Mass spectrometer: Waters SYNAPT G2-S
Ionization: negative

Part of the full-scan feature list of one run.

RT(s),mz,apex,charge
597,323.221,6.7e2,-
597,311.169,2.7e2,-
598,365.233,1.2e3,-
598,860.582,9.0e2,1
598,361.201,4.5e2,1
598,383.153,3.6e2,-
599,116.928,3.1e3,-
599,369.143,4.4e2,-
599,349.003,3.5e2,-
599,499.364,2.7e2,-
600,379.179,1.7e3,-
600,134.894,1.2e3,-
600,349.236,6.1e2,-
600,526.038,4.6e2,-
600,489.158,2.4e2,-
600,429.264,2.3e2,-
600,772.533,2.2e2,-
601,473.182,3.5e2,-
602,547.016,5.9e2,-
603,451.201,1.7e3,1
603,136.891,4.1e2,-
603,349.001,3.8e2,-
603,199.851,3.8e2,-
603,437.221,3.0e2,-
604,541.029,8.5e2,-
604,117.928,4.5e2,-
604,141.923,3.6e2,-
604,217.854,2.5e2,-
606,383.186,4.4e2,-
606,864.605,3.6e2,1
606,400.999,2.3e2,-
606,936.499,2.3e2,-
607,301.157,3.6e3,-
608,920.544,3.0e2,-
608,285.115,2.6e2,-
609,205.966,8.6e2,-
609,279.124,3.0e2,-
609,527.039,2.5e2,-
610,369.173,1.6e3,1
610,216.853,7.9e2,-
610,909.517,4.6e2,1
610,777.555,4.0e2,-
610,407.188,3.4e2,-
610,937.518,2.2e2,-
611,908.511,5.0e2,-
611,777.566,4.2e2,-
611,422.986,2.4e2,-
611,936.518,2.2e2,-
612,197.949,5.1e2,-
612,353.143,3.3e2,-
612,106.040,2.7e2,-
612,909.502,2.5e2,-
613,347.186,5.5e2,1
613,936.507,3.9e2,-
613,861.580,2.3e2,-
614,182.950,3.1e3,-
614,839.591,3.6e2,-
614,141.940,2.8e2,-
614,222.841,2.3e2,-
615,125.928,3.9e2,-
615,135.895,2.3e2,-
617,369.174,1.9e3,-
617,144.923,4.5e2,-
617,238.836,3.1e2,-
617,256.847,2.4e2,-
617,201.859,2.3e2,-
617,296.946,2.2e2,-
618,200.858,6.6e2,-
618,378.009,2.2e2,-
619,183.950,5.5e2,-
619,263.059,5.2e2,-
619,874.615,3.7e2,-
619,232.976,3.4e2,-
620,669.461,4.0e2,-
620,118.924,2.7e2,-
620,164.939,2.4e2,-
621,180.956,3.0e2,-
622,168.989,2.9e2,-
622,435.207,2.7e2,-
622,303.163,2.7e2,-
623,529.065,6.2e2,-
623,191.950,4.8e2,-
624,100.933,8.6e2,-
624,109.933,5.5e2,-
624,437.221,5.0e2,-
624,542.034,2.5e2,-
625,140.939,1.5e3,-
625,327.128,2.9e2,-
626,353.145,3.6e2,-
628,130.041,3.8e2,-
629,839.589,3.1e2,-
629,228.979,2.4e2,-
630,283.110,5.4e2,-
630,453.394,2.7e2,-
631,904.568,8.8e2,-
631,777.559,4.3e2,-
631,251.131,2.9e2,-
631,269.045,2.5e2,-
631,325.184,2.2e2,-
632,920.534,3.0e2,1
632,853.571,2.8e2,-
633,862.596,1.5e3,1
634,423.189,1.1e3,-
634,657.342,9.9e2,1
634,920.545,5.4e2,1
634,385.168,2.9e2,-
634,206.965,2.5e2,-
635,385.162,3.5e2,-
635,369.300,2.8e2,-
636,875.609,5.2e2,-
636,937.508,2.7e2,-
636,205.087,2.2e2,-
637,547.016,4.4e2,-
637,198.946,2.4e2,-
639,839.595,2.8e2,-
640,409.310,1.0e3,-
640,776.559,9.4e2,1
640,153.019,4.4e2,-
640,218.985,2.7e2,-
641,874.608,7.6e2,-
642,437.222,4.3e2,-
642,802.566,2.7e2,-
642,207.993,2.6e2,-
642,803.579,2.5e2,-
643,904.577,5.5e2,-
643,318.182,4.5e2,-
643,828.569,2.6e2,-
644,118.927,2.7e2,-
645,776.560,7.6e2,-
645,595.288,3.0e2,-
645,802.582,2.7e2,-
646,168.003,2.6e2,-
646,864.608,2.6e2,-
647,205.966,7.8e2,-
647,100.933,6.4e2,-
647,875.612,3.8e2,-
648,905.572,4.3e2,-
648,826.555,2.2e2,-
651,557.009,3.9e2,-
651,384.193,3.3e2,-
651,350.124,2.4e2,-
651,296.944,2.2e2,-
652,183.951,4.6e2,-
652,248.960,2.8e2,-
652,551.046,2.2e2,-
653,437.206,5.4e2,1
653,467.282,5.2e2,1
653,405.065,3.1e2,-
654,309.100,5.2e2,-
654,371.162,4.4e2,-
654,365.072,4.3e2,-
654,356.160,3.1e2,-
654,349.107,2.9e2,-
654,685.373,2.4e2,-
654,387.135,2.3e2,-
654,323.107,2.2e2,-
655,147.067,2.2e2,-
656,333.135,1.3e3,1
656,131.036,3.2e2,-
656,180.955,3.2e2,-
657,437.200,3.0e2,1
657,399.178,2.8e2,-
657,268.148,2.4e2,-
659,125.928,4.1e2,-
659,599.321,2.7e2,-
659,863.605,2.2e2,-
661,120.056,2.9e2,-
661,828.575,2.4e2,-
663,776.567,3.0e2,-
663,307.159,2.3e2,-
665,187.098,2.2e2,-
667,205.013,2.3e2,-
668,232.976,2.7e2,-
669,200.993,2.3e2,-
670,198.945,2.3e2,-
670,322.048,2.3e2,-
672,377.161,4.9e2,-
674,776.561,3.8e2,-
674,526.039,2.6e2,-
675,151.011,3.3e2,-
676,279.163,2.9e3,-
676,319.158,3.0e2,-
676,121.029,2.8e2,-
677,207.993,4.1e2,-
678,168.002,2.6e2,-
680,280.165,3.5e2,-
680,562.987,2.6e2,-
681,160.020,2.3e2,-
683,557.010,3.0e2,-
684,545.316,2.8e2,-
684,381.173,2.7e2,-
686,421.186,3.6e2,-
686,341.142,2.5e2,-
686,355.192,2.3e2,-
687,266.153,3.7e2,-
687,301.157,2.3e2,-
688,297.153,3.1e3,1
691,401.004,2.8e2,-
691,838.584,2.3e2,-
692,296.947,3.3e2,-
694,411.220,3.8e2,-
694,399.223,2.7e2,-
695,187.096,3.2e2,-
696,422.981,6.7e2,-
696,772.527,4.2e2,1
696,465.213,4.0e2,-
696,178.050,3.6e2,-
697,397.226,3.1e3,1
697,323.189,9.7e2,1
697,423.233,5.6e2,-
697,322.177,3.8e2,-
698,423.221,6.7e2,-
700,321.173,2.0e3,-
700,489.213,6.1e2,-
701,399.192,4.2e2,-
701,377.139,3.3e2,-
702,361.166,1.2e3,1
702,378.011,2.2e2,-
703,441.252,1.8e3,1
703,837.603,2.5e2,-
705,337.037,3.7e2,-
706,134.035,2.3e2,-
707,411.345,3.0e2,-
708,485.277,8.7e2,1
708,483.271,3.7e2,-
708,774.536,3.1e2,-
708,149.993,2.2e2,-
709,141.923,2.6e2,-
709,200.998,2.4e2,-
710,573.330,2.9e2,1
711,327.125,2.4e2,-
712,529.305,5.8e2,-
712,397.226,3.5e2,-
713,200.992,4.1e2,-
713,640.624,2.4e2,-
714,367.216,5.8e2,-
716,189.039,6.1e2,-
716,379.155,5.1e2,-
717,183.011,2.8e2,-
719,205.012,3.7e2,-
720,312.171,1.7e3,-
720,529.061,3.2e2,1
723,313.173,2.8e2,-
724,106.040,3.5e2,-
724,405.193,2.3e2,-
725,776.501,5.0e2,-
725,124.052,2.2e2,-
727,411.242,3.5e2,-
729,356.158,2.3e2,-
730,541.031,3.3e2,-
731,307.195,1.2e3,1
732,455.270,2.3e2,-
732,454.950,2.3e2,-
733,109.934,4.1e2,-
734,321.212,3.2e2,-
734,183.950,2.2e2,-
735,147.067,2.8e2,-
736,172.063,2.6e2,-
736,145.051,2.3e2,-
737,381.172,3.0e2,-
740,391.225,3.8e2,-
742,353.203,3.2e2,-
742,695.552,2.4e2,-
744,381.231,2.2e3,1
746,529.070,3.7e2,-
746,320.934,2.6e2,-
748,415.225,7.2e2,-
748,353.032,3.7e2,-
749,483.269,3.0e2,-
749,168.002,2.7e2,-
752,381.175,2.3e2,-
753,326.187,1.5e3,-
753,199.007,3.2e2,-
754,353.142,2.5e2,-
755,297.153,2.6e2,-
756,393.172,4.8e2,-
756,213.975,4.2e2,-
756,106.040,3.2e2,-
757,168.001,2.9e2,-
759,351.220,3.8e2,-
760,425.257,9.8e2,1
760,327.180,4.9e2,-
761,470.947,3.6e2,-
761,381.172,2.3e2,-
763,321.210,1.7e3,1
763,454.951,4.1e2,-
764,269.042,2.3e2,-
765,337.037,7.4e2,-
765,541.029,3.8e2,-
765,120.056,3.1e2,-
766,551.050,2.4e2,-
768,440.959,3.9e2,-
769,322.049,4.1e2,-
769,151.012,3.4e2,-
769,231.013,2.7e2,-
769,228.978,2.4e2,-
769,143.036,2.3e2,-
769,195.040,2.2e2,-
770,349.205,3.7e2,-
770,808.550,2.2e2,-
772,355.155,5.7e2,-
774,469.284,4.0e2,-
774,348.999,2.6e2,-
781,215.001,3.3e2,2
781,356.161,2.6e2,-
782,333.006,2.6e2,-
782,335.020,2.2e2,-
783,230.996,2.3e2,-
783,395.246,2.2e2,-
784,337.205,2.8e2,-
784,860.580,2.2e2,-
788,439.378,3.7e2,-
788,440.959,2.9e2,-
790,147.067,2.5e2,-
791,157.051,2.2e2,-
794,124.945,2.8e2,-
795,353.141,3.4e2,-
796,365.235,5.0e2,-
796,266.151,3.7e2,-
798,339.199,3.1e3,1
798,140.939,1.4e3,-
798,483.272,5.2e2,1
798,168.989,4.7e2,-
798,279.163,3.7e2,-
798,168.002,3.6e2,-
798,450.921,2.9e2,-
798,144.923,2.4e2,-
799,335.023,4.0e3,-
799,205.978,3.7e3,-
799,268.037,3.6e3,-
799,165.999,3.5e3,2
799,470.946,3.3e3,-
799,258.991,3.2e3,-
799,428.959,3.2e3,-
799,136.891,2.8e3,-
799,121.029,2.8e3,-
799,206.986,2.8e3,-
799,231.014,2.8e3,2
799,269.044,2.8e3,-
799,351.053,2.7e3,-
799,306.919,2.5e3,-
799,367.014,2.5e3,1
799,208.992,2.5e3,-
799,228.009,2.4e3,-
799,352.024,2.2e3,-
799,167.008,1.7e3,-
799,175.004,1.7e3,-
799,176.013,1.7e3,-
799,485.019,1.6e3,-
799,183.002,1.6e3,-
799,525.034,1.6e3,1
799,529.066,1.5e3,-
799,325.038,1.5e3,-
799,343.024,1.4e3,-
799,367.049,1.4e3,-
799,252.043,1.4e3,-
799,119.049,1.2e3,-
799,125.024,1.2e3,-
799,456.950,1.1e3,-
799,446.057,1.1e3,-
799,253.049,1.1e3,-
799,214.983,1.0e3,-
799,432.044,1.0e3,-
799,452.937,1.0e3,-
799,222.980,1.0e3,-
799,500.994,9.5e2,-
799,479.008,9.3e2,-
799,236.006,9.1e2,-
799,452.993,8.9e2,-
799,370.982,8.1e2,-
799,216.990,8.0e2,-
799,135.894,7.9e2,-
799,541.029,7.9e2,-
799,139.040,7.4e2,-
799,137.024,7.3e2,-
799,364.996,6.5e2,-
799,472.945,6.4e2,-
799,214.974,6.4e2,-
799,434.945,6.0e2,-
799,466.915,5.9e2,-
799,228.980,5.5e2,-
799,884.930,5.5e2,-
799,452.957,5.3e2,-
799,378.010,5.2e2,-
799,100.933,4.6e2,-
799,135.970,4.4e2,-
799,149.994,4.3e2,-
799,202.965,4.1e2,-
799,134.018,4.0e2,-
799,181.994,3.9e2,-
799,124.016,3.9e2,-
799,484.926,3.6e2,-
799,218.012,3.5e2,-
799,496.915,3.4e2,-
799,248.973,3.3e2,-
799,468.929,2.4e2,-
800,280.973,8.7e2,-
800,574.931,5.0e2,-
800,547.016,4.3e2,-
800,599.318,3.2e2,-
